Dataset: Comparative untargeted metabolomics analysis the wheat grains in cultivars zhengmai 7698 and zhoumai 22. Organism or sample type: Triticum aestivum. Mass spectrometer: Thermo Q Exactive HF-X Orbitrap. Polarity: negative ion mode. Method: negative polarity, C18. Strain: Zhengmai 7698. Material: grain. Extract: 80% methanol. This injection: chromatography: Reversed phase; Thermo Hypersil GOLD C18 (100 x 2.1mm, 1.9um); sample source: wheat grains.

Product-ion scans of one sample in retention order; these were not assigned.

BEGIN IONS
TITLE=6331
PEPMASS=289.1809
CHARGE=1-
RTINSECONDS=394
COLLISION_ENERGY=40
289.181 100
240.988 33
268.989 31
228.988 17
248.995 16
174.956 10
202.992 10
221.118 7
245.191 7
238.992 6
221.005 6
146.962 6
200.999 5
229.011 5
243.104 5
209.004 5
158.980 5
130.984 4
269.017 4
109.066 4
116.996 4
182.989 3
END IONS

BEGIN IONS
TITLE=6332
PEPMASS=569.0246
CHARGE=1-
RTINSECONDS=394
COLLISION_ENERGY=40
214.886 100
569.021 35
364.988 29
300.990 28
425.007 18
445.016 16
404.999 16
549.017 15
501.311 15
529.018 15
384.994 13
489.004 11
68.995 9
299.671 8
108.990 8
112.986 8
77.994 8
69.077 7
129.992 7
58.992 7
END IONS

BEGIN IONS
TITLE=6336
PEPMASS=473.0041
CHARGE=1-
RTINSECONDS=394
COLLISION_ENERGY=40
215.872 100
453.010 58
432.991 50
328.983 47
348.997 39
412.997 36
392.990 33
301.001 29
352.992 25
276.993 23
368.995 21
364.993 21
373.008 17
324.994 16
326.992 14
278.989 13
252.992 12
312.994 12
94.995 12
345.002 12
240.992 11
154.994 11
END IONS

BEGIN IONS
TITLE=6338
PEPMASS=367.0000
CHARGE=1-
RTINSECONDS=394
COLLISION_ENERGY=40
326.993 100
346.991 90
306.987 84
240.988 51
278.990 47
286.993 26
238.995 22
259.002 17
301.004 16
290.990 16
299.030 16
266.991 15
276.994 15
318.984 14
298.994 14
216.991 14
250.996 13
190.994 12
202.993 12
116.996 12
260.997 12
316.986 11
END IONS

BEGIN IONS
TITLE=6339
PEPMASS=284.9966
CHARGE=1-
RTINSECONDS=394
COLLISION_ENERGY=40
264.988 100
284.999 76
244.982 64
216.989 62
178.992 39
148.957 14
224.999 10
120.962 10
268.947 8
236.998 8
223.031 8
176.997 7
194.989 7
256.987 7
197.004 6
214.993 6
199.000 5
216.944 5
190.993 5
154.993 5
166.994 4
204.991 4
END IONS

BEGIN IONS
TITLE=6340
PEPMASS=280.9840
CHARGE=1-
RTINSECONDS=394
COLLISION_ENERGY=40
240.988 100
261.000 61
232.983 33
204.989 26
215.048 24
116.995 22
252.990 17
221.003 16
166.992 14
194.987 13
200.999 12
216.989 11
164.998 10
130.993 10
212.999 10
214.997 9
215.022 8
213.152 7
190.995 6
231.008 6
92.995 6
233.009 6
END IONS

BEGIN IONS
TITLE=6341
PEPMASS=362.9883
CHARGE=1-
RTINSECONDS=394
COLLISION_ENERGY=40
322.991 100
302.991 100
342.993 79
158.977 74
214.930 39
130.982 30
283.000 29
226.968 29
228.988 24
314.992 23
256.982 23
262.997 22
274.997 19
190.992 18
170.989 16
266.990 16
226.995 15
178.994 15
247.002 12
214.994 12
278.990 12
252.993 12
END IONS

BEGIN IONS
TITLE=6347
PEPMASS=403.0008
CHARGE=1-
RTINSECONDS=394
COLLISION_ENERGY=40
403.001 100
383.000 49
362.996 45
342.990 38
213.996 38
314.992 37
214.023 23
316.989 20
322.995 18
302.994 18
266.991 16
274.998 13
334.998 13
228.992 12
276.995 12
254.989 11
278.989 10
301.011 9
295.003 9
226.995 8
247.001 8
298.995 8
END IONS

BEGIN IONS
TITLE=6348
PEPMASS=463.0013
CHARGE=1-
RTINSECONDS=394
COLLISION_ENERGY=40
442.998 100
423.002 65
300.988 62
402.991 56
382.999 49
362.997 39
152.997 33
314.990 33
102.949 32
190.930 32
146.939 30
342.986 25
290.990 22
112.986 21
338.990 20
288.992 19
228.991 17
358.996 17
238.996 17
92.996 17
374.994 16
259.001 16
END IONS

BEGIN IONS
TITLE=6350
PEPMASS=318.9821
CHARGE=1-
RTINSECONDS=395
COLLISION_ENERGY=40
278.991 100
298.993 86
214.886 53
232.984 43
238.992 37
290.985 35
250.993 34
112.984 34
259.001 33
116.995 32
154.992 30
204.989 27
202.993 25
182.988 24
114.989 23
92.995 20
168.991 18
252.993 17
279.016 17
223.001 16
228.992 14
118.993 13
END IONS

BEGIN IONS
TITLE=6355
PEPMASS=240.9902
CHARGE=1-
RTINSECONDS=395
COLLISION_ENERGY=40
240.988 100
225.025 69
154.992 51
220.986 49
110.975 21
221.006 20
104.953 20
192.991 17
200.996 16
173.117 16
173.003 8
127.113 7
180.992 6
197.156 6
179.146 5
152.996 5
92.995 5
190.994 4
74.990 3
193.008 3
91.022 3
172.987 3
END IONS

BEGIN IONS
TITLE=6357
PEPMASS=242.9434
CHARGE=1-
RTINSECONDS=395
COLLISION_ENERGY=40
174.955 100
146.960 70
118.965 16
202.991 6
223.001 5
160.976 3
194.986 3
END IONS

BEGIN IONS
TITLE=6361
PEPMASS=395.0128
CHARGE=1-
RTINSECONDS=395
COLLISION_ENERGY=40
374.998 100
330.980 90
354.994 68
314.993 64
146.938 64
190.928 63
334.988 58
102.948 52
240.989 35
326.993 30
306.988 26
268.988 24
274.998 23
190.995 22
327.223 21
238.996 19
328.989 18
290.992 18
295.002 16
288.995 16
278.988 15
300.999 13
END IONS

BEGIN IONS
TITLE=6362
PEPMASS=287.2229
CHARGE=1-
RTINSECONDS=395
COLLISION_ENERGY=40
287.223 100
266.991 87
247.000 25
226.992 22
216.989 19
214.877 15
238.992 11
218.986 11
178.993 8
190.992 8
154.992 8
220.983 8
206.990 6
192.991 6
116.996 6
140.997 5
199.001 4
170.989 4
214.902 4
68.995 3
176.997 3
108.991 3
END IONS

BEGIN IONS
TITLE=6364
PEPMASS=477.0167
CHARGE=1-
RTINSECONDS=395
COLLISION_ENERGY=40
457.003 100
436.993 84
376.995 67
396.993 64
417.000 59
300.989 50
302.986 24
290.990 22
332.999 22
312.993 22
326.989 21
356.998 20
376.941 20
264.991 20
368.988 19
112.985 19
78.958 18
353.002 17
388.995 16
367.010 15
217.012 15
329.007 15
END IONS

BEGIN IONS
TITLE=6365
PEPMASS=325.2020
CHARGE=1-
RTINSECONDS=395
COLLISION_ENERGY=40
325.202 100
304.990 88
264.993 71
284.997 56
214.046 34
256.988 28
276.989 24
228.989 21
216.992 20
307.191 17
214.072 12
244.986 11
178.995 11
301.006 11
171.104 11
214.995 11
190.995 10
92.995 10
240.992 10
245.007 10
225.000 9
218.990 8
END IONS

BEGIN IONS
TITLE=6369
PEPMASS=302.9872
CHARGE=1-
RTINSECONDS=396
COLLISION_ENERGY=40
282.986 100
216.989 75
262.997 37
254.990 33
215.804 27
214.992 22
283.010 20
154.991 20
92.995 17
235.001 17
166.992 16
116.995 12
242.990 12
166.925 9
252.993 8
204.992 8
236.997 7
232.986 6
223.002 6
301.001 5
108.990 5
235.024 5
END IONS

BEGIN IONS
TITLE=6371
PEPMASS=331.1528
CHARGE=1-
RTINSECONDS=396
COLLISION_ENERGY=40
331.157 100
313.142 40
290.991 27
287.163 22
151.075 21
310.997 15
263.165 13
285.147 10
214.273 7
205.087 7
250.993 7
240.137 6
216.989 6
271.001 6
313.180 6
240.989 6
207.100 6
214.247 5
152.083 5
184.073 5
244.983 5
178.992 4
END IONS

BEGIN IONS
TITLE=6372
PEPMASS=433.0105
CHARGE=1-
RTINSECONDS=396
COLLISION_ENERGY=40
433.009 100
215.069 57
413.002 54
393.001 46
352.993 41
373.000 40
332.996 22
306.987 21
276.994 18
284.980 18
312.997 16
326.992 15
302.993 15
324.995 15
364.990 14
288.994 14
278.989 13
264.994 13
256.988 12
240.992 12
268.988 10
228.991 10
END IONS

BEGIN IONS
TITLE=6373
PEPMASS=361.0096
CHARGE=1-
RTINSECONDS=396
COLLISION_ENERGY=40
361.005 100
300.995 65
340.994 54
320.997 41
252.988 37
280.989 23
272.995 22
236.105 19
221.157 18
247.207 18
89.023 17
293.177 15
157.011 13
254.990 13
290.992 12
220.149 8
214.994 8
264.993 8
312.994 7
221.131 6
266.989 6
112.985 5
END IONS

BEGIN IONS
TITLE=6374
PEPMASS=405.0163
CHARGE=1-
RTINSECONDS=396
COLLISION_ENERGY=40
364.995 100
385.003 90
324.997 64
344.994 64
278.991 42
240.989 40
276.994 39
215.749 37
304.990 29
297.000 28
281.006 25
316.994 25
260.999 19
266.990 19
290.988 17
92.995 17
268.986 15
300.987 15
228.990 15
254.989 15
288.991 14
68.995 13
END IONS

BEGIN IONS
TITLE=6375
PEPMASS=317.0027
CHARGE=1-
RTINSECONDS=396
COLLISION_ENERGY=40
112.984 100
180.972 11
296.996 5
214.861 4
276.995 4
248.964 3
256.988 3
228.989 3
266.990 2
END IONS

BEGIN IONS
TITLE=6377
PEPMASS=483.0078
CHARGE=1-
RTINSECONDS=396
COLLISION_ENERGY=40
483.014 100
213.855 70
463.000 63
443.004 48
423.004 42
300.988 34
402.997 32
290.990 30
358.999 28
382.996 28
213.817 27
362.993 24
318.985 18
338.991 18
213.897 16
347.189 14
299.016 14
276.995 14
378.999 14
240.992 13
170.990 13
353.971 13
END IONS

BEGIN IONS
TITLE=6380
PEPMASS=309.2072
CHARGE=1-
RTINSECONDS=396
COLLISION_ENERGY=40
209.118 100
309.211 92
185.118 64
99.080 48
209.153 37
291.196 32
152.083 31
151.076 16
151.039 11
57.033 9
265.181 9
252.100 7
125.096 7
288.995 7
214.850 7
207.139 6
240.988 5
83.049 5
121.101 5
268.988 5
99.008 5
291.163 4
END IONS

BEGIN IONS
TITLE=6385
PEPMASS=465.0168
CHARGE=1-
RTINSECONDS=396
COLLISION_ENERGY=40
214.106 100
445.007 36
424.993 34
405.001 32
364.997 17
152.997 17
384.993 16
336.996 16
290.989 14
288.994 13
216.991 13
321.000 13
326.990 11
344.999 11
78.958 10
112.985 10
340.994 10
318.984 10
376.990 10
338.997 10
273.000 9
252.992 9
END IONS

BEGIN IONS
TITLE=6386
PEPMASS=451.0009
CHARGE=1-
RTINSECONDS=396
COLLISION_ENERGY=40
431.006 100
390.992 95
411.000 85
214.953 78
370.999 60
214.979 57
350.996 53
300.998 51
110.976 39
314.992 39
342.988 36
306.986 34
302.989 30
362.991 29
326.990 26
276.993 26
216.991 26
247.000 24
178.949 24
240.990 23
278.986 23
340.990 23
END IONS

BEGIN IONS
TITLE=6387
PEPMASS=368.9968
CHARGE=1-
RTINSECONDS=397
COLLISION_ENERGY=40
369.000 100
328.992 67
348.998 58
288.994 33
164.926 27
308.998 25
300.993 24
252.993 18
240.993 14
304.987 13
280.989 13
216.992 11
268.988 11
174.958 10
302.991 10
340.990 10
204.991 9
166.993 9
232.918 9
136.932 8
232.985 8
260.998 8
END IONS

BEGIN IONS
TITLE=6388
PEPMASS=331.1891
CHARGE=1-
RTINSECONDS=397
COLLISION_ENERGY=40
313.142 100
290.991 86
287.163 62
151.075 57
310.992 48
263.165 34
207.100 34
285.147 27
205.086 21
313.181 20
271.002 20
231.100 19
184.073 18
216.989 17
240.137 16
244.984 15
178.992 15
204.989 13
240.989 13
250.997 13
152.083 13
209.154 12
END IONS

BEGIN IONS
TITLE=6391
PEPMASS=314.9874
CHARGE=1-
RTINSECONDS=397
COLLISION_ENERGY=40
266.985 100
294.986 82
228.988 48
296.231 46
110.974 28
274.998 28
216.168 25
226.992 24
178.992 23
244.984 23
246.998 23
216.989 20
264.993 14
178.950 13
295.018 11
170.128 11
254.989 11
169.125 9
116.995 7
150.955 7
108.990 7
300.996 7
END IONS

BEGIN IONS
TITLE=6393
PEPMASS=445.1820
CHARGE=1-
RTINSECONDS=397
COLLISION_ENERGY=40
112.985 100
377.196 80
424.994 55
405.001 52
331.192 51
384.989 43
215.111 38
364.993 37
215.137 37
331.149 35
209.118 30
185.120 24
104.953 23
290.991 22
300.985 21
318.987 19
313.146 18
309.212 18
99.081 17
288.990 14
314.989 13
240.991 13
END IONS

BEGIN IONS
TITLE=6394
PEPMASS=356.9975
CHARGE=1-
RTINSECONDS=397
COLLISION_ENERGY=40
316.980 100
336.988 87
296.996 57
276.987 49
266.986 45
240.988 45
288.988 34
268.981 33
290.986 30
217.050 25
116.995 20
92.995 20
202.992 16
308.998 14
313.275 13
248.997 12
256.982 10
300.982 10
228.988 10
154.992 10
238.994 9
57.033 9
END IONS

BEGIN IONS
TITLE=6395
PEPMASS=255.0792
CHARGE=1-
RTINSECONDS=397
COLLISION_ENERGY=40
255.079 100
214.993 27
235.000 26
59.013 20
92.995 20
183.058 12
175.112 11
194.989 11
166.994 8
223.031 7
206.990 6
140.996 6
178.994 6
187.001 5
186.939 4
187.135 4
215.013 4
204.991 4
116.995 4
68.995 3
188.998 3
78.958 3
END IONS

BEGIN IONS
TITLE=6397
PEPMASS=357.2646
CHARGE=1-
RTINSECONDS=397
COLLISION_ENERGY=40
357.266 100
316.981 52
336.988 43
296.998 25
266.987 21
276.987 19
268.982 19
240.988 18
288.988 16
214.927 13
290.986 12
92.994 10
116.995 9
214.953 9
308.996 8
248.997 6
228.990 6
313.276 5
256.982 5
57.033 5
282.996 5
252.989 4
END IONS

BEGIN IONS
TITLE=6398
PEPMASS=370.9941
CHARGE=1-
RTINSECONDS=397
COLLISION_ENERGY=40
350.995 100
330.990 68
215.178 61
302.991 61
59.013 50
290.993 34
264.988 27
216.989 26
310.997 26
304.989 24
266.990 23
262.997 21
283.003 20
214.995 18
271.001 17
322.998 17
254.989 15
92.995 14
242.989 13
313.241 12
286.996 12
204.991 12
END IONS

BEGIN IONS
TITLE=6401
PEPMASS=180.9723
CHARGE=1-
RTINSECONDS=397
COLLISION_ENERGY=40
112.985 100
68.995 4
101.023 4
161.002 4
71.013 3
89.023 3
59.013 3
132.990 3
166.026 2
160.985 2
140.995 2
END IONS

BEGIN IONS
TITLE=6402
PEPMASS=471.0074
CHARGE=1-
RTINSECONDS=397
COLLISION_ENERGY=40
214.936 100
451.009 42
390.987 40
411.002 33
431.001 31
370.997 23
342.987 21
350.992 19
301.007 17
228.991 15
314.987 15
240.992 15
364.987 11
324.994 11
264.991 11
116.995 11
252.993 10
276.993 10
340.988 10
335.000 10
68.995 10
300.974 9
END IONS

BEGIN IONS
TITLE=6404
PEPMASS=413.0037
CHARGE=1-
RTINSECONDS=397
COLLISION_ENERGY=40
413.006 100
352.993 49
392.998 44
372.997 39
332.997 23
264.988 18
312.996 15
300.991 15
306.987 13
302.992 12
240.993 10
276.996 10
214.263 9
324.995 9
228.991 9
277.065 9
345.054 8
292.987 8
256.986 8
278.988 8
216.991 7
326.990 7
END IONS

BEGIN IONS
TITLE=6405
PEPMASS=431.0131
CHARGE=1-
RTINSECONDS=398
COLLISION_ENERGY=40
411.003 100
390.996 92
370.991 66
214.876 63
350.995 62
282.997 48
330.989 41
158.977 38
214.849 35
302.992 35
226.969 30
340.991 26
342.988 24
264.994 23
130.984 22
314.990 20
226.994 16
362.995 16
266.988 15
300.976 15
326.990 14
290.992 14
END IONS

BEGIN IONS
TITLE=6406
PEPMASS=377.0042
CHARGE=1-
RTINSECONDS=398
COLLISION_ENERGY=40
331.190 100
309.207 71
209.118 61
185.118 45
99.080 33
213.970 15
291.196 14
356.990 12
331.153 11
337.000 10
290.987 10
316.995 8
288.995 8
296.999 7
313.184 7
240.988 7
207.100 6
300.989 6
57.034 6
268.989 6
80.964 6
231.101 6
END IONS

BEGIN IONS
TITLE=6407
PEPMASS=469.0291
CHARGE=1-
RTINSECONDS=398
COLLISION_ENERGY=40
215.252 100
449.009 85
429.000 79
300.995 64
408.998 64
388.997 47
264.994 42
305.005 38
368.993 34
284.999 32
302.990 28
364.990 25
340.990 25
348.992 24
278.989 23
112.985 22
325.014 21
321.001 16
338.993 15
228.992 15
92.995 14
422.473 14
END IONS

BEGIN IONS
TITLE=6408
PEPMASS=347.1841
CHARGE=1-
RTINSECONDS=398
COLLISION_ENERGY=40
347.187 100
306.985 32
326.984 30
240.989 15
278.984 13
235.206 9
303.195 8
286.997 6
279.058 6
258.999 5
238.994 5
298.996 5
300.995 5
319.192 4
190.993 3
266.989 3
116.995 3
256.986 3
260.998 3
301.181 3
228.991 3
92.995 3
END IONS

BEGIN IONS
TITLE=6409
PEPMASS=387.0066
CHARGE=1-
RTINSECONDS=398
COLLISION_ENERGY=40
366.993 100
346.991 80
326.995 73
306.989 35
301.001 33
290.987 30
240.989 30
112.985 29
318.988 24
278.991 21
286.998 18
316.989 18
338.993 18
202.995 16
259.002 16
252.993 15
238.995 15
92.995 13
223.001 13
298.998 13
114.990 13
216.992 12
END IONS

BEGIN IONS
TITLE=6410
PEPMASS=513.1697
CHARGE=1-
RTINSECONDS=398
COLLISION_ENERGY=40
112.985 100
377.195 73
331.193 50
492.994 37
209.120 32
473.007 26
453.000 24
433.001 23
104.953 21
309.212 20
320.061 17
300.990 16
413.000 16
185.119 16
99.082 14
331.154 14
288.994 12
308.999 11
238.996 10
340.989 10
326.993 9
392.988 9
END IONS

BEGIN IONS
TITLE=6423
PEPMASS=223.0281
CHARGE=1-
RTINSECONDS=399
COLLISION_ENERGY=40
223.028 100
74.990 9
149.009 8
206.997 4
202.993 4
182.989 3
93.000 3
116.995 2
154.992 2
183.007 1
203.013 1
END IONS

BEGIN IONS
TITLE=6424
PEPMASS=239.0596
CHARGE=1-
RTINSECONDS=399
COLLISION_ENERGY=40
223.028 100
195.138 26
102.956 11
154.063 7
91.021 7
74.990 6
218.990 5
190.992 5
223.005 4
149.009 4
222.993 3
239.063 3
167.143 2
139.039 2
END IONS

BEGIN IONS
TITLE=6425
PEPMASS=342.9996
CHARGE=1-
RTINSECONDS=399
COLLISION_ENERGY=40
322.991 100
302.992 89
282.986 66
216.989 45
252.990 31
262.992 29
254.990 25
256.984 19
314.988 18
235.002 17
266.991 16
283.012 16
274.998 15
214.995 15
228.992 14
242.991 14
232.987 12
294.986 12
178.994 12
313.040 11
166.994 11
226.995 11
END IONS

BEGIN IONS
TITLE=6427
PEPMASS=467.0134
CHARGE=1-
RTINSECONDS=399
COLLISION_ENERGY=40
213.790 100
446.995 43
427.000 41
213.764 35
407.001 34
301.005 33
302.989 19
340.989 18
387.000 18
266.991 17
366.995 16
290.990 16
343.002 15
338.989 14
358.998 13
152.997 13
322.998 13
360.995 13
252.992 11
363.000 11
112.985 11
320.998 10
END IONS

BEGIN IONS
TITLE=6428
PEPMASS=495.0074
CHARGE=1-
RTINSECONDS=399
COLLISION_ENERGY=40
214.797 100
455.003 35
475.009 34
112.986 34
414.996 32
290.953 27
301.004 24
435.004 24
395.002 24
374.997 15
86.986 14
271.005 11
326.991 11
264.991 11
302.993 10
228.992 10
252.991 10
68.995 9
368.986 8
202.894 8
204.990 7
END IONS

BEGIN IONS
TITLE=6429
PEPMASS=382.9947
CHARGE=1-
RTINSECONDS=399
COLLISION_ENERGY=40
363.001 100
342.993 94
322.989 74
302.992 73
314.993 68
110.975 67
266.990 43
228.993 34
316.989 29
314.247 28
256.988 28
178.965 26
300.978 24
274.998 23
247.002 22
262.996 22
297.001 22
278.991 22
178.950 19
283.001 19
276.991 17
264.993 17
END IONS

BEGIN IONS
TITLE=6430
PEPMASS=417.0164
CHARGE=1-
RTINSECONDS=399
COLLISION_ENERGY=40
397.001 100
376.995 82
215.260 75
356.991 66
290.986 63
336.989 56
288.988 49
240.992 29
328.992 27
326.994 26
309.001 26
316.991 25
252.991 16
301.008 15
271.004 15
216.991 15
178.994 14
204.990 13
348.996 13
264.991 11
250.997 11
248.998 11
END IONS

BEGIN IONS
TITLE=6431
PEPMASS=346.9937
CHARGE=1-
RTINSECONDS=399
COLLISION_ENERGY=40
346.992 100
306.978 47
326.985 47
278.984 24
240.989 24
303.195 9
286.998 9
298.991 8
300.989 8
276.993 7
259.001 7
238.994 7
235.209 7
279.061 6
266.989 6
256.987 5
290.987 5
319.191 5
301.182 4
210.999 4
190.993 4
230.988 4
END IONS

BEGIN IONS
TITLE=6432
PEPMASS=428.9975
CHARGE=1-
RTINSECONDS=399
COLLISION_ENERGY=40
409.004 100
361.163 100
221.154 82
236.105 79
388.997 78
368.992 77
348.998 50
302.984 44
340.991 44
89.024 31
290.991 29
220.150 24
252.993 24
293.180 23
264.992 22
320.998 20
280.985 19
157.012 19
112.985 17
328.988 17
408.929 17
322.995 15
END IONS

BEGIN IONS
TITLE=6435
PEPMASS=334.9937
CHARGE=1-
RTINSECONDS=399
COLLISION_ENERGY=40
314.994 100
266.991 62
294.987 61
228.989 46
300.988 27
274.993 23
178.993 18
216.989 16
226.992 16
244.984 14
247.001 14
264.994 12
254.990 8
248.998 7
240.990 7
190.993 7
170.988 7
177.093 6
116.996 6
286.996 6
166.994 6
162.069 6
END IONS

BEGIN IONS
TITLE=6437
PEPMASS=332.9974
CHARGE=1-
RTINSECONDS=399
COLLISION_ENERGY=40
264.989 100
312.997 87
266.985 84
292.990 68
216.989 65
272.999 47
315.198 40
252.992 32
300.998 32
244.982 30
265.147 30
304.988 28
285.000 28
112.986 24
178.994 21
315.160 20
228.991 19
226.996 19
204.992 17
282.981 15
214.994 14
116.996 14
END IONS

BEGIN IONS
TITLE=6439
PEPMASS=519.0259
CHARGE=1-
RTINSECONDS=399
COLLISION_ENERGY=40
214.899 100
314.990 30
499.000 28
439.002 25
355.001 21
110.976 21
375.009 21
214.875 20
334.996 19
301.006 18
479.007 18
458.994 16
59.013 15
178.949 13
395.016 12
178.965 12
370.997 11
352.988 11
350.990 11
474.155 10
112.985 10
415.120 10
END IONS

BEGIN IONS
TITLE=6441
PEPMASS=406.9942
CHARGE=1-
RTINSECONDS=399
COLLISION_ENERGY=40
387.001 100
366.995 97
214.810 88
346.990 76
326.994 75
290.986 44
338.994 36
318.988 33
340.988 21
240.993 19
301.006 19
307.002 19
92.996 17
252.991 17
316.986 16
358.997 15
322.999 14
214.995 14
271.004 14
259.002 14
286.995 13
298.996 13
END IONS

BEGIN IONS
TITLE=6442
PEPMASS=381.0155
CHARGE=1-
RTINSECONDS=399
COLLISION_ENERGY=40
313.238 100
340.991 55
360.998 38
320.996 30
300.997 25
252.987 17
264.989 14
290.984 14
295.228 11
266.989 10
312.231 10
273.000 9
312.997 8
228.992 8
280.986 8
92.995 8
216.991 7
292.986 7
294.985 7
314.990 7
178.994 6
244.986 5
END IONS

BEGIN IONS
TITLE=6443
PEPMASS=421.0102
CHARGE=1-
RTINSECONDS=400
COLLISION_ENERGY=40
421.006 100
400.998 41
380.993 32
340.994 31
360.995 28
148.956 27
320.997 23
264.993 18
284.937 16
352.992 15
314.993 15
266.990 14
292.991 13
333.000 13
312.995 11
302.990 9
316.987 9
216.991 9
228.992 9
92.995 9
216.947 9
294.985 8
END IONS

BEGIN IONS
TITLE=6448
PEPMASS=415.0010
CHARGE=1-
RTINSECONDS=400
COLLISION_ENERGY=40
415.003 100
374.997 46
395.001 42
354.991 27
326.985 25
334.990 23
328.981 22
314.994 21
347.185 21
290.991 14
240.991 13
288.995 13
264.992 10
306.982 10
228.991 9
300.978 9
276.992 9
238.995 8
266.988 8
274.996 8
92.995 7
250.996 7
END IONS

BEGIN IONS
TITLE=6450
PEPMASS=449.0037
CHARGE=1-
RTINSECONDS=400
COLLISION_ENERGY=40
449.009 100
388.995 42
429.001 41
408.999 37
368.989 27
340.991 24
348.998 19
302.989 17
264.993 16
320.999 14
301.006 12
278.989 12
276.992 12
112.985 11
252.990 11
174.957 10
290.990 9
240.990 9
313.241 9
226.995 8
360.999 8
273.000 8
END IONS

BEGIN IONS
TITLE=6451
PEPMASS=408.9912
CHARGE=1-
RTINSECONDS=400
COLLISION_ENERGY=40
388.998 100
368.989 74
215.193 72
348.991 67
300.991 66
340.981 61
328.993 47
302.991 47
215.167 42
252.992 38
304.989 37
321.001 28
264.994 22
254.987 22
290.989 21
92.995 20
308.994 19
288.991 19
216.991 18
280.984 17
146.989 16
242.991 14
END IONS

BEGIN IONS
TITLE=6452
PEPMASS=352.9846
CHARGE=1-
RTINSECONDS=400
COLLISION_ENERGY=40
332.989 100
266.985 97
264.988 64
312.997 58
216.989 41
292.990 40
148.956 38
284.995 30
300.990 21
216.947 19
302.993 16
304.987 15
108.991 13
120.962 13
228.991 12
249.000 11
192.991 11
197.004 11
213.187 11
226.994 11
224.998 9
252.992 9
END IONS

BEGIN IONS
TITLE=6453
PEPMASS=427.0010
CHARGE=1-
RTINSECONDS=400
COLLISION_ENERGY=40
427.004 100
407.001 43
366.994 39
387.000 38
300.991 30
346.996 30
326.994 27
112.985 25
290.990 23
340.988 18
338.993 17
222.964 17
318.987 16
358.998 15
252.992 13
290.954 9
307.001 9
240.991 9
250.996 9
238.995 9
280.988 8
298.998 7
END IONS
